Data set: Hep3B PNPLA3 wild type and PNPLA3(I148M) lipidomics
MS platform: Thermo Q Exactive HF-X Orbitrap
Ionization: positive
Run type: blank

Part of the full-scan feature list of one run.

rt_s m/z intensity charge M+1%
1355 1068.0764 1.5e5 1 70
1355 386.1958 1.4e5 - -
1355 335.2207 1.4e5 - -
1356 1012.9145 1.9e5 - -
1356 261.1314 1.7e5 - -
1356 950.9097 1.6e5 - -
1356 733.5494 1.6e5 - -
1356 929.9249 1.6e5 - -
1356 848.6303 1.5e5 - -
1356 266.1385 1.5e5 - -
1357 255.2317 1.6e5 - -
1357 237.1848 1.6e5 - -
1357 982.0340 1.4e5 - -
1359 640.5854 3.5e5 - -
1359 567.5731 1.7e5 - -
1359 649.6594 1.7e5 - -
1360 209.1535 1.8e5 - -
1360 270.2790 1.6e5 - -
1360 978.0024 1.5e5 - -
1360 737.5090 1.4e5 - -
1361 214.2120 2.9e5 - -
1361 964.9607 1.9e5 - -
1361 587.5492 1.8e5 - -
1361 305.2683 1.5e5 - -
1363 721.5849 2.2e5 - -
1363 800.7224 1.8e5 - -
1363 708.4937 1.5e5 - -
1364 1107.0257 7.2e5 - -
1364 731.6869 1.9e5 - -
1364 287.1466 1.7e5 - -
1364 745.6931 1.7e5 - -
1364 302.1960 1.5e5 - -
1364 952.9982 1.8e5 - -
1364 744.6433 1.8e5 - -
1364 761.5821 1.8e5 - -
1364 469.3926 1.7e5 - -
1364 251.2003 1.6e5 - -
1364 421.2007 1.5e5 - -
1365 371.1011 2.8e5 - -
1365 425.3643 1.6e5 - -
1365 234.2063 1.5e5 - -
1365 966.9781 1.5e5 - -
1366 257.1361 1.6e5 - -
1366 218.1386 1.6e5 - -
1366 288.2532 1.5e5 - -
1367 304.2480 1.5e5 - -
1367 994.0718 1.4e5 - -
1368 525.4695 2.5e5 - -
1368 281.2474 2.0e5 - -
1368 463.4872 1.6e5 - -
1368 679.6045 1.6e5 - -
1368 207.1591 1.5e5 - -
1369 950.9832 1.8e5 - -
1369 607.3911 1.5e5 - -
1369 681.6852 1.5e5 - -
1370 922.9508 1.6e5 - -
1371 982.8616 2.0e5 - -
1371 581.5320 1.9e5 - -
1371 941.9618 1.6e5 - -
1371 1021.0245 1.6e5 - -
1371 464.3572 1.6e5 - -
1371 715.5977 1.4e5 - -
1372 940.8512 1.9e5 - -
1372 731.6871 1.6e5 - -
1373 957.9567 1.8e5 - -
1373 314.2685 1.6e5 - -
1373 316.2845 1.5e5 - -
1373 291.2527 1.8e5 - -
1373 925.9709 1.6e5 - -
1373 409.3706 1.5e5 - -
1374 546.2848 6.7e5 - -
1374 948.9667 1.7e5 - -
1375 302.2688 2.6e5 - -
1375 708.4938 1.5e5 - -
1375 567.5731 1.5e5 - -
1376 384.3468 3.9e5 - -
1376 314.1465 2.4e5 - -
1376 990.9400 2.1e5 - -
1376 995.0079 1.7e5 - -
1376 287.1465 1.6e5 - -
1376 221.1536 1.5e5 - -
1376 353.2300 1.5e5 - -
1377 505.5098 1.8e5 - -
1377 538.5103 1.7e5 - -
1377 277.9100 1.6e5 - -
1377 288.9218 1.5e5 - -
1378 509.4748 4.7e5 - -
1378 710.6903 1.6e5 - -
1379 1040.0446 2.3e5 - -
1379 283.2630 1.9e5 - -
1379 740.7037 1.7e5 - -
1379 211.1692 1.5e5 - -
1379 991.9424 1.5e5 - -
1379 312.9881 1.4e5 - -
1380 965.9196 4.4e5 1 49
1380 760.6741 4.4e5 - -
1380 214.2147 3.0e5 - -
1380 393.2974 1.5e5 - -
1380 682.4865 1.5e5 - -
1380 1007.0455 1.5e5 - -
1381 521.5085 2.4e5 - -
1381 251.1491 2.3e5 - -
1381 994.0717 2.1e5 - -
1381 566.5434 1.6e5 - -
1382 649.6302 1.6e5 - -
1383 1041.9273 1.8e5 - -
1383 209.0808 1.5e5 - -
1384 231.0932 3.9e5 - -
1384 309.2269 1.7e5 - -
1384 307.2246 1.6e5 - -
1384 209.1535 1.6e5 - -
1384 449.4344 1.5e5 - -
1385 280.0966 2.4e5 - -
1385 761.6500 1.6e5 - -
1385 442.3006 1.4e5 - -
1386 563.5335 1.9e5 - -
1386 731.6876 1.9e5 - -
1386 277.2160 1.9e5 - -
1386 804.6039 1.8e5 - -
1386 820.5981 1.8e5 - -
1386 270.2426 1.7e5 - -
1386 331.2090 1.7e5 - -
1387 428.3847 1.9e5 - -
1387 716.6641 1.5e5 - -
1387 565.4620 1.4e5 - -
1388 305.2684 1.8e5 - -
1388 646.6327 1.6e5 - -
1388 800.7226 1.8e5 - -
1389 704.6583 2.0e5 - -
1389 1002.9074 2.0e5 - -
1389 952.9976 1.6e5 - -
1389 283.2262 1.6e5 - -
1390 983.9867 1.8e5 - -
1390 940.8515 1.5e5 - -
1391 233.1535 1.5e5 - -
1392 565.5375 3.4e5 - -
1392 259.1903 2.2e5 - -
1392 204.1229 1.7e5 - -
1392 393.2975 1.6e5 - -
1392 682.4863 1.6e5 - -
1392 330.3000 1.6e5 - -
1392 353.2492 1.5e5 - -
1392 413.2660 1.4e5 - -
1393 976.9966 1.6e5 - -
1393 492.3674 1.5e5 - -
1393 294.2426 1.4e5 - -
1394 223.1692 1.6e5 - -
1395 500.1674 2.1e5 - -
1395 995.0083 1.5e5 - -
1395 1007.0445 1.4e5 - -
1396 639.5820 6.2e5 - -
1396 707.0818 1.8e5 - -
1396 335.2207 1.8e5 - -
1396 696.2184 1.8e5 - -
1396 1268.1404 1.6e5 - -
1396 463.4867 1.6e5 - -
1396 308.2428 1.4e5 - -
1396 212.1491 2.8e5 - -
1396 279.1587 2.6e5 - -
1396 965.0356 2.6e5 - -
1396 679.5739 1.9e5 - -
1396 535.5451 1.8e5 - -
1396 983.9711 1.8e5 - -
1396 261.1096 1.7e5 - -
1396 409.3707 1.6e5 - -
1396 1022.1019 1.5e5 - -
1397 505.5095 1.7e5 - -
1397 748.6673 1.6e5 - -
1397 463.3532 1.6e5 - -
1397 996.0141 1.4e5 - -
1398 272.1548 2.6e5 - -
1398 418.3313 2.0e5 - -
1398 820.5983 1.6e5 - -
1399 834.6143 2.5e5 - -
1399 717.5556 1.8e5 - -
1399 225.1847 1.6e5 - -
1400 327.0779 2.2e5 - -
1401 372.3208 1.7e5 - -
1401 395.3553 1.7e5 - -
1401 693.6866 1.6e5 - -
1401 319.2840 1.5e5 - -
1402 760.6753 4.1e5 - -
1402 218.1386 1.7e5 - -
1402 607.3909 1.7e5 - -
1402 369.3109 1.6e5 - -
1402 761.5820 1.5e5 - -
1402 705.6931 1.4e5 - -
1403 994.0708 2.2e5 - -
1403 537.4303 1.6e5 - -
1403 565.4619 1.4e5 - -
1403 283.2823 2.5e5 - -
1403 425.2144 2.1e5 - -
1403 221.1536 1.5e5 - -
1403 234.2063 1.5e5 - -
1404 651.5719 2.7e5 - -
1404 733.5499 1.7e5 - -
1404 213.1483 1.7e5 - -
1404 539.5413 1.5e5 - -
1404 558.4212 1.5e5 - -
1404 304.2480 1.4e5 - -
